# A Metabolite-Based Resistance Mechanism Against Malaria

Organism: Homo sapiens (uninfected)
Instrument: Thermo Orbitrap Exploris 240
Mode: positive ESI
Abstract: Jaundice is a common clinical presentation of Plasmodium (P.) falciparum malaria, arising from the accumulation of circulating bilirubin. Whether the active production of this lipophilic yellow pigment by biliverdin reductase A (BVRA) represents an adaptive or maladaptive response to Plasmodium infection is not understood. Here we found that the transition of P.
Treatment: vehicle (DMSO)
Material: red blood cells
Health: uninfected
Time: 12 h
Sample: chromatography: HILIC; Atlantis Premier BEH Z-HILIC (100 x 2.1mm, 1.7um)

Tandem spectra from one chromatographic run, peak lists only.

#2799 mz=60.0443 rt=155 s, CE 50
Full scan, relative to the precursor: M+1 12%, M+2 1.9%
Minor (≤ 5 %): 42.034. Major (> 20 %): 43.018 60.044.

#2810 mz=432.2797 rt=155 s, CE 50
Major (> 20 %): 60.733 179.547 253.546.

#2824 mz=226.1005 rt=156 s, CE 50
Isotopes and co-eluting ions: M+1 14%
Major (> 20 %): 53.819 59.731 87.481 104.451 168.057 211.077 226.102.

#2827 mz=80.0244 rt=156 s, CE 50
Major (> 20 %): 63.998 80.021 80.025.

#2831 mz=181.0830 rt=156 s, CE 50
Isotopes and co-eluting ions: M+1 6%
Major (> 20 %): 44.877 45.045 48.538 50.866 60.094 60.205 86.391.

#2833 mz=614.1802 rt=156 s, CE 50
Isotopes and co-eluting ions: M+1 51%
Minor (≤ 5 %): 89.060 322.783 612.216. Moderate (5–20 %): 466.109 480.122 481.128. Major (> 20 %): 495.147 496.153 555.166 614.181.

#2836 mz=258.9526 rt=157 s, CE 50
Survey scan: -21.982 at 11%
Major (> 20 %): 85.962 159.028 167.073 202.862.

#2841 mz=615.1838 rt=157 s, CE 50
Moderate (5–20 %): 122.068 482.132. Major (> 20 %): 496.150 497.153 556.170 557.165 615.185.

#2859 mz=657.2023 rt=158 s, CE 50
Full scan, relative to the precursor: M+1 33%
Major (> 20 %): 107.781 169.728 239.148.

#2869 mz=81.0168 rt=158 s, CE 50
Moderate (5–20 %): 56.002 63.006 65.993. Major (> 20 %): 81.017.

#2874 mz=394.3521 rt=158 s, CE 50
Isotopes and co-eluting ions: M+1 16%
Major (> 20 %): 50.694 57.453 57.658 62.325.

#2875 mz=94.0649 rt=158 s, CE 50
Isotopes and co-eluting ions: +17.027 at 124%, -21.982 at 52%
Minor (≤ 5 %): 71.396. Major (> 20 %): 94.065.

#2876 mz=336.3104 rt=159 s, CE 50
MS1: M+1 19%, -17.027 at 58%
Major (> 20 %): 126.112.

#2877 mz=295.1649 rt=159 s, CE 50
Moderate (5–20 %): 60.081 130.066 158.060 181.970. Major (> 20 %): 159.028.

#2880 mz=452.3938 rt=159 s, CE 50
Major (> 20 %): 71.878 73.429 133.787 176.628 189.673 258.487 259.177 302.017.

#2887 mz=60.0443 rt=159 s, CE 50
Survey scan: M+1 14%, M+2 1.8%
Minor (≤ 5 %): 42.034. Major (> 20 %): 43.018 60.044.

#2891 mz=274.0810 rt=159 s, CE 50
Moderate (5–20 %): 124.816 136.610 142.642. Major (> 20 %): 55.692 84.716 96.630 137.045 138.050 181.085.

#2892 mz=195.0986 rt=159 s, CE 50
Major (> 20 %): 45.033 89.060.

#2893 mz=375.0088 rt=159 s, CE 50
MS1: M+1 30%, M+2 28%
Major (> 20 %): 56.374 61.654 89.630 314.939 329.004.

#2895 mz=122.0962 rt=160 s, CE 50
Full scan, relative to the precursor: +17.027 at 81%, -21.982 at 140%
Moderate (5–20 %): 40.315 41.146 48.228 61.058. Major (> 20 %): 122.096.

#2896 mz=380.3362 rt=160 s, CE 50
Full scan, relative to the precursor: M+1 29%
Major (> 20 %): 58.957 94.960 234.210 307.703.

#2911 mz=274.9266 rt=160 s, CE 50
Major (> 20 %): 54.056 56.689 58.971 66.177 75.871 133.798 146.418.

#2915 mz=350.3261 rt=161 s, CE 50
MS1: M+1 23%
Major (> 20 %): 64.503 68.562 87.479 110.694 121.155 131.161 264.309.

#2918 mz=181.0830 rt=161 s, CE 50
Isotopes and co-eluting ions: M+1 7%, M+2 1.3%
Major (> 20 %): 45.045 48.593 66.756 98.660 100.931 125.696.

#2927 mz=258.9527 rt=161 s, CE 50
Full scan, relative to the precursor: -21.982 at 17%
Major (> 20 %): 73.383 163.145 167.074 180.020.

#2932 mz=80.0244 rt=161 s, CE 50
Major (> 20 %): 65.001 80.025.

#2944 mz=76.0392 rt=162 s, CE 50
Major (> 20 %): 47.182 76.039.

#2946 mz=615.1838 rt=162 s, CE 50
Moderate (5–20 %): 482.131 484.072. Major (> 20 %): 496.146 497.155 498.152 556.174 615.183.

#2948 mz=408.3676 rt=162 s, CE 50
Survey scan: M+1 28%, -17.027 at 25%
Major (> 20 %): 122.807 228.429 296.969 316.658.

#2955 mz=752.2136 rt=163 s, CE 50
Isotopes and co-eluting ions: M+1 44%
Minor (≤ 5 %): 467.094 468.103 498.057 543.148 557.051 557.275. Moderate (5–20 %): 482.121 483.126. Major (> 20 %): 497.143 498.150 557.163 616.175.
